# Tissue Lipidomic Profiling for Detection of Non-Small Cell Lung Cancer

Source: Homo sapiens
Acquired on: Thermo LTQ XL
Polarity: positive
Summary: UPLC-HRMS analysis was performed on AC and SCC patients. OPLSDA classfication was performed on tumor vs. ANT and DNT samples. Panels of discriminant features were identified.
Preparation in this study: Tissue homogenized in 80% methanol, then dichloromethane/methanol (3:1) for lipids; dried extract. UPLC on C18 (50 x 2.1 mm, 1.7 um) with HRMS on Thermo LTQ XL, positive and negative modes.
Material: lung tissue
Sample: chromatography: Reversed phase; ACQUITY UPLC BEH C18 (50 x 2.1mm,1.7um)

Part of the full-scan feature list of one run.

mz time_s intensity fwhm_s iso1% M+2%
502.293 769 9.6e5 28 - -
902.743 769 9.5e5 22 - -
666.640 769 9.3e5 32 - -
186.044 769 6.9e5 16 - -
337.273 770 3.0e6 14 23 -
654.566 770 2.3e6 15 55 -
738.640 770 2.0e6 17 - -
590.559 770 1.7e6 21 - -
739.639 770 1.6e6 14 - -
776.671 770 1.1e6 16 - -
796.663 770 8.0e5 34 - -
832.614 771 3.4e6 41 - -
1110.777 771 2.5e6 18 - -
774.599 771 1.6e6 35 - -
1090.760 771 1.2e6 21 - -
896.636 771 9.5e5 24 - -
738.544 771 8.8e5 9 - -
586.540 771 7.2e5 11 - -
640.623 771 7.0e5 5 - -
119.107 772 8.3e5 97 - -
1109.774 775 6.1e6 21 - -
775.667 775 2.0e6 16 - -
1111.778 775 1.4e6 14 - -
151.061 775 1.0e6 79 - -
388.394 775 8.1e5 31 - -
852.642 776 1.6e6 18 - -
296.258 776 1.1e6 91 - -
256.263 776 1.1e6 45 - -
851.637 780 3.0e6 19 - -
858.619 780 1.5e6 40 76 -
832.657 780 8.5e5 9 - -
871.736 781 1.7e6 26 - -
813.853 781 1.6e6 26 - -
813.961 783 1.1e6 14 - -
203.546 783 8.4e5 19 - -
140.011 783 7.8e5 11 - -
814.750 785 8.2e6 23 18 -
203.418 785 6.5e6 37 16 -
706.568 785 4.3e6 53 42 -
813.048 785 3.2e6 26 - -
203.669 785 2.5e6 37 - -
795.673 785 1.5e6 22 - -
872.741 785 1.0e6 19 - -
818.698 786 1.9e6 27 - -
426.319 786 1.2e6 18 - -
274.092 786 1.1e6 34 - -
815.309 787 1.5e6 6 - -
813.581 788 5.0e6 27 - -
814.056 788 1.5e6 24 - -
275.258 788 1.0e6 60 - -
813.832 790 1.8e6 11 - -
833.612 791 2.0e6 15 - -
893.683 792 1.2e6 19 - -
676.600 792 1.1e6 14 - -
892.677 796 2.1e6 17 - -
846.715 796 1.5e6 14 - -
337.273 796 1.0e6 6 - -
196.914 797 3.8e6 19 - -
820.695 797 1.6e6 17 - -
871.624 797 1.3e6 22 - -
946.719 799 5.5e6 12 59 35
197.165 799 1.8e6 20 - -
787.076 799 1.7e6 20 - -
814.331 800 2.2e6 17 63 -
788.283 800 1.9e6 16 49 -
845.712 800 1.9e6 20 - -
688.587 800 1.2e6 9 - -
814.318 801 2.5e6 9 - -
954.728 801 2.4e6 23 - -
294.214 801 1.5e6 12 - -
624.627 801 1.4e6 23 - -
647.459 802 6.3e6 14 49 -
819.691 802 4.1e6 15 - -
311.221 802 3.6e6 15 - -
955.733 802 2.3e6 8 - -
650.644 802 1.5e6 9 - -
184.069 802 8.6e5 25 - -
868.678 803 8.0e6 14 60 18
771.639 803 4.6e6 8 - -
773.654 803 4.0e6 24 - -
679.565 803 2.6e6 12 50 -
866.663 803 1.9e6 21 77 -
808.663 803 1.6e6 18 - -
759.605 803 1.2e6 18 - -
759.222 803 1.0e6 20 - -
269.211 803 8.0e5 10 - -
293.211 804 7.3e6 15 - -
813.787 804 4.7e6 15 - -
809.651 804 4.6e6 19 58 -
785.653 804 4.3e6 7 - -
838.667 804 4.0e6 9 - -
806.603 804 3.3e6 10 - -
676.600 804 1.9e6 10 - -
763.637 804 8.5e5 11 - -
818.590 806 7.1e6 31 - -
812.614 806 4.1e6 20 - -
792.566 806 3.7e6 34 - -
102.092 806 3.7e6 7 - -
788.733 806 3.4e6 11 - -
800.671 806 3.3e6 10 - -
718.537 806 2.5e6 35 65 -
745.622 806 2.2e6 11 - -
912.706 806 1.8e6 7 - -
715.605 806 1.6e6 10 - -
689.589 806 1.2e6 15 - -
657.234 806 1.2e6 14 - -
750.543 806 1.1e6 20 - -
147.117 806 8.4e5 16 - -
749.622 808 8.4e6 32 - -
783.609 808 8.2e6 15 - -
824.651 808 7.4e6 10 35 -
702.543 808 5.5e6 30 47 -
744.589 808 4.9e6 17 - -
793.673 808 4.7e6 19 41 -
718.574 808 4.4e6 34 59 -
850.631 808 4.3e6 7 57 -
1110.786 808 3.0e6 9 53 -
861.676 808 2.2e6 14 63 -
749.586 808 1.9e6 11 - -
752.639 808 1.8e6 27 - -
805.678 808 1.6e6 14 - -
672.628 808 1.5e6 15 - -
797.589 808 1.4e6 30 - -
114.092 808 1.1e6 25 - -
779.576 808 9.9e5 19 - -
610.592 808 8.7e5 9 - -
203.179 808 7.2e5 23 - -
844.606 809 6.0e6 31 47 -
902.698 809 3.1e6 9 68 -
837.677 809 2.6e6 8 - -
295.226 809 2.0e6 11 - -
886.666 809 1.4e6 9 - -
645.544 809 1.4e6 14 - -
361.273 809 9.2e5 26 - -
623.540 809 8.6e5 7 - -
824.614 810 8.9e6 9 64 -
746.604 810 8.4e6 28 - -
620.575 810 7.7e6 10 44 14
593.597 810 3.7e6 10 33 -
849.706 810 3.6e6 8 61 -
794.606 810 3.0e6 14 - -
605.605 810 1.7e6 7 - -
342.308 810 1.0e6 8 - -
800.653 811 8.3e6 15 - -
744.553 811 3.9e6 34 - -
745.592 811 3.6e6 25 - -
622.610 811 3.4e6 15 45 -
772.620 811 3.2e6 28 - -
1122.787 811 3.0e6 8 78 -
612.557 811 2.7e6 11 51 -
627.551 811 2.3e6 11 - -
901.729 811 1.8e6 12 - -
731.607 811 1.7e6 18 - -
924.728 811 1.1e6 5 - -
655.567 811 1.0e6 11 - -
753.562 812 8.1e6 30 - -
720.589 812 6.0e6 30 48 -
904.713 812 5.5e6 19 - -
596.597 812 5.1e6 7 43 -
796.620 812 4.4e6 26 62 -
722.607 812 3.8e6 18 38 -
819.594 812 3.4e6 31 73 25
728.558 812 2.4e6 32 69 -
740.637 812 2.3e6 8 - -
1154.810 812 1.9e6 11 - -
371.358 812 1.6e6 15 - -
687.629 812 1.2e6 12 - -
521.512 812 1.1e6 28 - -
277.216 812 1.1e6 18 - -
673.575 812 1.1e6 6 - -
660.601 812 8.9e5 7 - -
301.216 812 8.5e5 22 - -
104.115 812 8.4e5 25 - -
280.263 812 7.8e5 9 - -
661.611 813 7.0e6 7 41 -
898.651 813 5.2e6 10 52 -
611.555 813 3.0e6 22 - -
769.555 813 2.9e6 21 67 -
868.604 813 2.0e6 16 53 -
830.661 813 1.9e6 5 - -
770.605 813 1.6e6 15 - -
906.722 813 1.5e6 18 - -
274.274 813 1.0e6 19 - -
762.654 813 1.0e6 11 - -
659.597 813 7.3e5 17 - -
859.725 814 7.7e6 11 54 21
896.636 814 2.3e6 11 63 -
795.608 814 1.3e6 22 - -
647.575 814 9.5e5 7 - -
599.502 814 8.0e5 8 - -
624.550 814 7.7e5 9 - -
149.023 814 7.4e5 22 - -
792.669 816 6.4e6 25 - -
850.668 816 5.6e6 14 60 -
256.263 816 7.7e5 14 - -
512.198 817 3.9e6 8 - -
590.587 817 2.7e6 11 59 -
200.418 817 2.2e6 12 - -
960.736 817 1.9e6 11 - -
608.597 819 5.1e6 11 44 -
